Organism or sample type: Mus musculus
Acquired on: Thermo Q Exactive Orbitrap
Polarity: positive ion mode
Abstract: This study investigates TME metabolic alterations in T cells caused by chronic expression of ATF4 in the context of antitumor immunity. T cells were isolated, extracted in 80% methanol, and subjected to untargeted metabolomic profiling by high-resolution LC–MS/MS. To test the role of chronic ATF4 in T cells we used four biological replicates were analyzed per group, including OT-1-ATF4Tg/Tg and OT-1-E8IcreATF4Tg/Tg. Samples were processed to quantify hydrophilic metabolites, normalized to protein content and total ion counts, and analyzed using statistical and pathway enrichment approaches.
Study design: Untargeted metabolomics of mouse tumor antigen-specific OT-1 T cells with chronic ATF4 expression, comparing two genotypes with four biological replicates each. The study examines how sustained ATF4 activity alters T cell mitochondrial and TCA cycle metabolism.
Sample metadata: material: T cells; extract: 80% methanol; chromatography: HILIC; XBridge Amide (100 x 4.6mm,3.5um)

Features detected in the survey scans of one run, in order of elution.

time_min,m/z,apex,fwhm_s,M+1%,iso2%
3.10,212.1028,1.3e5,74,-,-
3.10,245.1283,7.0e4,42,-,-
3.13,635.3657,4.7e5,5,-,-
3.13,399.2439,3.6e5,17,-,-
3.13,468.3885,2.3e5,7,-,-
3.13,565.5661,1.9e5,12,-,-
3.13,809.5627,1.4e5,12,-,-
3.13,296.2579,1.3e5,7,-,-
3.13,810.5637,1.3e5,15,-,-
3.16,60.0446,4.2e5,74,-,-
3.16,217.1545,3.0e5,7,-,-
3.16,358.2773,2.7e5,5,-,-
3.16,512.4153,2.4e5,5,-,-
3.16,335.2208,2.0e5,7,-,-
3.16,163.1117,1.7e5,8,-,-
3.16,274.0838,1.5e5,7,-,-
3.16,343.1886,1.4e5,12,-,-
3.16,259.1762,1.1e5,84,-,-
3.16,236.1221,8.2e4,50,-,-
3.16,121.0840,7.2e4,34,-,-
3.16,202.1550,5.9e4,30,-,-
3.16,369.1680,5.7e4,8,-,-
3.16,149.0710,4.1e4,29,-,-
3.19,267.1226,4.3e5,7,-,-
3.19,800.3861,3.1e5,7,46,-
3.19,121.0648,2.5e5,8,-,-
3.19,418.2220,2.2e5,7,-,-
3.19,518.2742,2.0e5,7,-,-
3.19,426.3182,1.5e5,5,-,-
3.19,120.0905,7.8e4,8,-,-
3.19,183.1127,6.9e4,32,-,-
3.19,203.1389,6.7e4,10,-,-
3.19,124.0587,4.6e4,35,-,-
3.21,314.1836,3.5e5,7,-,-
3.21,225.1961,1.3e5,7,-,-
3.21,242.2113,1.2e5,7,-,-
3.21,96.0637,7.8e4,29,-,-
3.21,585.4103,6.6e4,8,-,-
3.21,125.0902,6.5e4,15,-,-
3.21,132.1112,6.3e4,29,-,-
3.21,181.1083,4.3e4,32,-,-
3.24,384.7719,4.8e5,10,53,-
3.24,286.2487,4.7e5,10,14,-
3.24,350.2545,4.4e5,8,-,-
3.24,211.1692,2.5e5,7,-,-
3.24,229.1799,2.0e5,7,-,-
3.24,667.4534,1.9e5,7,-,-
3.24,193.1587,1.5e5,7,-,-
3.24,766.5226,1.3e5,7,-,-
3.24,332.2065,1.0e5,15,-,-
3.24,216.1594,6.8e4,15,-,-
3.24,169.0970,5.7e4,37,-,-
3.24,183.1015,5.5e4,10,-,-
3.24,102.0549,5.2e4,30,-,-
3.24,400.2480,5.0e4,13,-,-
3.24,508.2536,3.4e4,10,-,-
3.27,374.2431,4.5e5,7,-,-
3.27,412.1990,3.2e5,7,-,-
3.27,423.3577,2.9e5,7,-,-
3.27,252.1360,2.7e5,7,-,-
3.27,337.2232,2.7e5,7,-,-
3.27,409.3418,2.1e5,5,-,-
3.27,353.2794,1.5e5,5,-,-
3.27,432.2949,1.4e5,7,-,-
3.27,279.0931,1.4e5,8,-,-
3.27,236.1619,1.2e5,8,-,-
3.27,320.2065,7.9e4,7,-,-
3.27,436.3181,6.2e4,12,-,-
3.27,272.1497,6.0e4,10,-,-
3.27,139.0864,5.7e4,32,-,-
3.27,309.2055,5.2e4,8,-,-
3.27,200.1281,5.2e4,27,-,-
3.27,306.1910,3.6e4,15,-,-
3.27,302.1962,3.6e4,10,-,-
3.27,137.0962,3.6e4,17,-,-
3.30,430.3271,3.5e5,7,-,-
3.30,418.1856,3.4e5,12,-,-
3.30,444.3064,2.9e5,10,-,-
3.30,234.1486,1.8e5,37,-,-
3.30,231.1337,1.6e5,5,-,-
3.30,455.3843,1.6e5,7,-,-
3.30,585.2693,1.6e5,10,-,-
3.30,536.2491,6.5e4,10,-,-
3.30,378.2489,5.4e4,7,-,-
3.30,346.2224,4.7e4,10,-,-
3.30,121.1012,4.3e4,15,-,-
3.30,385.1638,3.9e4,8,-,-
3.30,341.1357,3.8e4,17,-,-
3.33,441.1306,4.0e5,10,25,-
3.33,67.0292,5.5e4,37,-,-
3.33,181.1222,4.8e4,25,-,-
3.33,288.2533,4.6e4,10,-,-
3.33,96.0443,3.0e4,17,-,-
3.35,699.4043,2.7e5,7,-,-
3.35,132.0972,2.6e5,42,-,-
3.35,243.2066,2.1e5,7,-,-
3.35,381.3107,1.9e5,7,-,-
3.35,416.3113,9.4e4,7,-,-
3.35,242.1749,9.1e4,12,-,-
3.35,501.3533,9.0e4,14,46,-
